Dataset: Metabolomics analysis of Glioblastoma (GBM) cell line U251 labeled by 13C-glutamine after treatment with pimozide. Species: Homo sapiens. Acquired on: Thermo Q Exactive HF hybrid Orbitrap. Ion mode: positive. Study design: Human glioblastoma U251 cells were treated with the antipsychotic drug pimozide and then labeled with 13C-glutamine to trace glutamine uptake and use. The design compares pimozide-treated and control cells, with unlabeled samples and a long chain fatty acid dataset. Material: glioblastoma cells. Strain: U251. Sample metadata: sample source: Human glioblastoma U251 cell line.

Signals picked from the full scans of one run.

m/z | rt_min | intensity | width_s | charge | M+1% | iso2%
148.060 | 1.58 | 5.1e6 | 1 | 1 | 6 | -
369.248 | 1.58 | 2.5e6 | 1 | 1 | 21 | -
170.063 | 1.58 | 2.4e6 | 1 | - | - | -
243.006 | 1.58 | 1.8e6 | 1 | - | - | -
187.107 | 1.58 | 1.4e6 | 1 | - | - | -
122.071 | 1.58 | 1.2e6 | 1 | - | - | -
259.985 | 1.58 | 1.2e6 | 2 | - | - | -
155.072 | 1.59 | 1.2e7 | 1 | 2 | 17 | -
283.000 | 1.59 | 2.4e6 | 2 | 1 | 12 | 13
129.102 | 1.59 | 2.3e6 | 1 | - | - | -
241.974 | 1.59 | 6.1e6 | 1 | 1 | 10 | -
169.990 | 1.59 | 3.1e6 | 2 | - | - | -
192.032 | 1.59 | 4.1e6 | 1 | - | - | -
146.117 | 1.59 | 2.8e6 | 1 | - | - | -
276.118 | 1.59 | 1.9e6 | 1 | - | - | -
232.026 | 1.59 | 1.8e6 | 1 | - | - | -
318.026 | 1.59 | 1.7e6 | 1 | - | - | -
79.021 | 1.59 | 4.9e6 | 1 | - | - | -
245.113 | 1.59 | 4.7e6 | 1 | - | - | -
228.098 | 1.59 | 4.5e6 | 1 | - | - | -
218.010 | 1.59 | 2.9e6 | 1 | - | - | -
118.086 | 1.60 | 6.8e8 | 1 | 1 | 6 | -
72.081 | 1.60 | 1.7e8 | 1 | 1 | 4 | -
229.118 | 1.60 | 1.4e7 | 1 | 1 | 11 | -
277.102 | 1.60 | 5.8e6 | 1 | 1 | 12 | -
224.128 | 1.60 | 4.1e6 | 1 | - | - | -
219.133 | 1.60 | 2.9e6 | 1 | - | - | -
324.058 | 1.60 | 2.5e6 | 1 | - | - | -
479.088 | 1.60 | 1.8e6 | 1 | - | - | -
130.086 | 1.60 | 1.5e7 | 1 | 1 | 6 | -
136.061 | 1.60 | 1.3e7 | 1 | 1 | 6 | -
160.133 | 1.60 | 1.2e7 | 1 | 1 | 9 | -
157.097 | 1.60 | 1.2e7 | 1 | 1 | 8 | -
141.065 | 1.60 | 1.2e7 | 1 | 1 | 7 | -
112.050 | 1.60 | 1.2e7 | 1 | 1 | 5 | -
146.092 | 1.60 | 1.0e7 | 1 | - | - | -
244.092 | 1.60 | 9.5e6 | 1 | 1 | 14 | -
167.092 | 1.60 | 7.7e6 | 1 | 1 | 4 | -
158.117 | 1.60 | 7.6e6 | 1 | 1 | 10 | -
359.520 | 1.60 | 4.6e6 | 1 | 1 | 17 | -
178.086 | 1.60 | 4.2e6 | 1 | - | - | -
189.123 | 1.60 | 3.7e6 | 1 | - | - | -
361.182 | 1.60 | 3.4e6 | 1 | 1 | 10 | -
189.087 | 1.60 | 3.1e6 | 1 | - | - | -
146.027 | 1.60 | 3.1e6 | 1 | - | - | -
148.096 | 1.60 | 2.4e6 | 1 | - | - | -
156.101 | 1.60 | 2.1e6 | 1 | - | - | -
119.083 | 1.60 | 1.9e6 | 1 | - | - | -
186.112 | 1.60 | 1.6e6 | 1 | - | - | -
487.177 | 1.60 | 1.5e6 | 1 | - | - | -
124.039 | 1.60 | 1.3e6 | 1 | - | - | -
308.090 | 1.60 | 4.6e8 | 1 | 1 | 12 | 4
204.123 | 1.60 | 2.5e8 | 1 | 1 | 10 | 1
150.058 | 1.60 | 1.9e8 | 1 | 1 | 5 | 5
133.031 | 1.60 | 4.4e7 | 1 | 1 | 6 | 5
664.114 | 1.60 | 1.4e7 | 1 | 1 | 28 | 6
615.172 | 1.60 | 9.9e6 | 1 | 1 | 25 | 15
104.053 | 1.60 | 8.1e6 | 1 | 1 | 4 | -
168.065 | 1.60 | 5.9e6 | 1 | 1 | 7 | -
229.201 | 1.60 | 2.9e6 | 1 | - | - | -
179.048 | 1.60 | 2.3e6 | 1 | - | - | -
160.108 | 1.60 | 1.9e6 | 1 | - | - | -
176.055 | 1.60 | 1.8e6 | 1 | - | - | -
203.138 | 1.60 | 1.5e6 | 1 | - | - | -
508.030 | 1.60 | 1.4e6 | 1 | - | - | -
332.561 | 1.60 | 2.6e7 | 1 | 2 | 25 | -
513.062 | 1.60 | 4.9e6 | 1 | 2 | 45 | -
330.072 | 1.60 | 4.4e6 | 1 | - | - | -
247.140 | 1.60 | 3.4e6 | 1 | - | - | -
130.050 | 1.60 | 3.0e6 | 2 | - | - | -
669.092 | 1.60 | 2.7e6 | 1 | - | - | -
227.011 | 1.60 | 2.4e6 | 2 | - | - | -
102.055 | 1.60 | 1.9e6 | 1 | - | - | -
511.060 | 1.60 | 1.5e6 | 1 | 1 | 49 | -
718.032 | 1.60 | 1.5e6 | 1 | - | - | -
380.019 | 1.60 | 1.3e6 | 1 | - | - | -
219.097 | 1.60 | 2.0e7 | 1 | 1 | 9 | -
362.009 | 1.60 | 1.3e7 | 1 | 1 | 15 | 9
595.986 | 1.60 | 2.2e6 | 1 | 1 | 18 | -
540.023 | 1.60 | 1.8e6 | 1 | 2 | 54 | -
245.004 | 1.60 | 1.7e6 | 1 | - | - | -
360.020 | 1.60 | 1.6e6 | 1 | - | - | -
185.984 | 1.60 | 1.4e6 | 2 | - | - | -
431.496 | 1.61 | 1.6e6 | 1 | - | - | -
241.079 | 1.61 | 3.5e6 | 1 | - | - | -
242.641 | 1.61 | 1.5e6 | 1 | - | - | -
345.929 | 1.61 | 1.5e6 | 2 | 1 | 17 | -
331.914 | 1.61 | 1.4e6 | 2 | - | - | -
197.000 | 1.62 | 1.6e7 | 10 | 1 | 7 | 14
157.974 | 1.62 | 2.0e6 | 10 | - | - | -
156.138 | 1.62 | 1.5e6 | 15 | - | - | -
100.075 | 1.63 | 2.0e6 | 4 | - | - | -
156.977 | 1.63 | 1.8e6 | 9 | - | - | -
315.919 | 1.63 | 1.4e6 | 5 | - | - | -
131.929 | 1.63 | 3.2e6 | 8 | - | - | -
123.055 | 1.63 | 1.8e7 | 4 | 1 | 7 | -
287.979 | 1.63 | 1.5e7 | 2 | 1 | 11 | 7
172.956 | 1.63 | 3.9e6 | 7 | - | - | -
282.119 | 1.63 | 1.8e6 | 3 | 1 | 13 | -
194.117 | 1.63 | 2.0e6 | 15 | - | - | -
301.904 | 1.64 | 1.9e6 | 6 | - | - | -
114.091 | 1.73 | 9.1e7 | 3 | 1 | 7 | -
130.050 | 1.95 | 2.7e6 | 9 | - | - | -
130.159 | 2.08 | 6.9e6 | 8 | 1 | 9 | -
195.122 | 2.08 | 1.8e6 | 4 | 1 | 9 | -
170.081 | 2.10 | 1.0e7 | 18 | - | - | -
156.076 | 2.13 | 3.7e6 | 18 | 1 | 6 | -
339.227 | 2.15 | 3.1e6 | 2 | 1 | 22 | 2
150.058 | 2.18 | 6.5e6 | 17 | 1 | 6 | -
133.031 | 2.19 | 1.5e6 | 17 | - | - | -
149.023 | 2.21 | 4.9e6 | 1 | 1 | 9 | -
223.096 | 2.21 | 2.1e6 | 1 | 1 | 13 | -
151.096 | 2.21 | 1.5e6 | 2 | 1 | 6 | -
181.026 | 2.22 | 1.8e6 | 1 | 1 | 5 | -
123.055 | 2.23 | 1.9e7 | 2 | 1 | 7 | -
244.190 | 2.28 | 2.0e7 | 3 | 1 | 14 | 1
226.180 | 2.28 | 1.4e7 | 3 | 1 | 14 | 1
266.172 | 2.28 | 4.2e6 | 3 | 1 | 15 | 2
61.028 | 2.34 | 2.5e6 | 12 | 1 | 3 | -
204.123 | 2.35 | 6.4e6 | 19 | 1 | 10 | -
212.164 | 2.42 | 3.0e6 | 1 | 1 | 12 | 1
230.175 | 2.42 | 2.9e6 | 1 | 1 | 13 | 1
198.149 | 2.45 | 3.0e6 | 2 | 1 | 12 | 1
216.159 | 2.45 | 2.1e6 | 2 | 1 | 12 | -
308.090 | 2.46 | 1.9e7 | 15 | - | - | -
309.093 | 2.48 | 2.3e6 | 15 | - | - | -
330.072 | 2.50 | 1.6e6 | 17 | 1 | 13 | -
122.096 | 2.51 | 1.2e6 | 28 | 1 | 9 | -
219.097 | 2.69 | 1.5e6 | 15 | 1 | 10 | -
130.050 | 2.98 | 1.3e6 | 19 | 1 | 6 | -
188.128 | 3.09 | 2.3e6 | 9 | - | - | -
210.110 | 3.09 | 1.2e6 | 9 | - | - | -
170.117 | 3.10 | 3.5e6 | 9 | 1 | 11 | -
369.201 | 3.12 | 1.4e6 | 8 | 1 | 22 | -
182.081 | 3.13 | 3.5e7 | 14 | 1 | 10 | -
165.054 | 3.13 | 5.6e6 | 14 | 1 | 10 | -
136.075 | 3.14 | 5.2e6 | 14 | 1 | 9 | -
123.044 | 3.14 | 1.9e6 | 14 | - | - | -
322.076 | 3.23 | 4.1e6 | 15 | 1 | 13 | 3
132.101 | 3.28 | 4.7e7 | 9 | 1 | 7 | -
86.096 | 3.28 | 9.2e6 | 9 | - | - | -
349.116 | 3.65 | 1.8e6 | 19 | - | - | -
132.101 | 3.68 | 6.1e7 | 7 | 1 | 7 | -
86.096 | 3.68 | 9.0e6 | 7 | 1 | 6 | -
156.076 | 3.69 | 2.9e6 | 14 | - | - | -
170.081 | 3.74 | 7.1e6 | 16 | - | - | -
123.044 | 4.14 | 1.5e6 | 11 | - | - | -
165.054 | 4.15 | 4.6e6 | 11 | - | - | -
182.081 | 4.17 | 2.8e7 | 12 | - | - | -
136.075 | 4.17 | 4.3e6 | 11 | - | - | -
183.084 | 4.18 | 2.8e6 | 12 | 1 | 9 | -
130.159 | 4.21 | 8.0e6 | 4 | 1 | 9 | -
246.169 | 4.29 | 2.9e6 | 1 | 1 | 13 | -
230.247 | 4.30 | 1.5e6 | 1 | 1 | 15 | -
232.154 | 4.30 | 3.7e7 | 1 | 1 | 12 | 1
122.096 | 4.31 | 1.7e7 | 2 | 1 | 8 | -
274.273 | 4.31 | 2.3e6 | 1 | 1 | 16 | -
218.138 | 4.33 | 1.8e7 | 2 | 1 | 12 | 1
102.127 | 4.34 | 5.4e6 | 9 | 1 | 7 | -
322.076 | 4.47 | 4.0e6 | 13 | 1 | 15 | -
192.069 | 4.47 | 1.3e6 | 3 | 1 | 9 | -
105.110 | 4.47 | 1.2e7 | 9 | 1 | 3 | -
104.107 | 4.48 | 2.1e8 | 9 | - | - | -
204.123 | 4.50 | 1.8e6 | 5 | - | - | -
787.599 | 4.58 | 3.2e6 | 3 | - | - | -
784.580 | 4.58 | 2.0e6 | 3 | - | - | -
782.564 | 4.58 | 1.5e6 | 4 | 1 | 48 | -
786.596 | 4.59 | 6.3e6 | 3 | - | - | -
756.548 | 4.59 | 1.4e6 | 3 | 1 | 45 | -
788.606 | 4.59 | 1.3e6 | 3 | 1 | 33 | 8
760.579 | 4.60 | 9.4e6 | 3 | 1 | 45 | 13
758.564 | 4.60 | 7.0e6 | 4 | 1 | 46 | -
732.550 | 4.62 | 8.4e6 | 3 | 1 | 44 | 29
730.535 | 4.62 | 2.8e6 | 3 | 1 | 46 | -
706.534 | 4.65 | 2.0e6 | 3 | 1 | 41 | -
704.518 | 4.65 | 1.5e6 | 3 | 1 | 42 | -
61.028 | 4.69 | 7.3e6 | 20 | 1 | 3 | -
562.305 | 4.72 | 1.7e6 | 1 | 1 | 26 | 6
636.341 | 4.73 | 1.8e6 | 1 | 1 | 28 | 8
290.268 | 4.75 | 1.4e6 | 2 | 1 | 18 | -
703.571 | 4.76 | 1.4e6 | 2 | 1 | 42 | -
298.096 | 4.77 | 9.2e6 | 2 | 1 | 13 | 4
61.040 | 4.77 | 2.6e6 | 3 | - | - | -
220.117 | 4.81 | 2.6e8 | 2 | 1 | 10 | 1
242.099 | 4.81 | 4.3e7 | 2 | 1 | 10 | 1
202.107 | 4.81 | 3.8e6 | 2 | 1 | 10 | -
258.073 | 4.81 | 3.2e6 | 2 | 1 | 11 | 8
184.096 | 4.81 | 1.5e6 | 2 | 1 | 9 | -
461.210 | 4.81 | 1.3e7 | 2 | 1 | 21 | 4
524.370 | 4.85 | 7.4e6 | 2 | 1 | 28 | 5
522.355 | 4.85 | 3.0e6 | 2 | 1 | 29 | -
496.339 | 4.87 | 4.1e6 | 2 | 1 | 28 | 5
252.109 | 4.95 | 5.1e6 | 3 | 1 | 11 | -
130.050 | 5.05 | 3.2e6 | 4 | 1 | 6 | -
355.062 | 5.13 | 1.4e6 | 2 | 1 | 20 | 5
258.108 | 5.19 | 6.1e6 | 2 | 1 | 11 | 2
155.974 | 5.25 | 1.8e6 | 83 | - | - | -
136.061 | 5.26 | 3.1e6 | 4 | 1 | 6 | -
268.103 | 5.27 | 7.7e7 | 3 | 1 | 11 | 1
204.123 | 5.29 | 1.4e7 | 15 | 1 | 10 | -
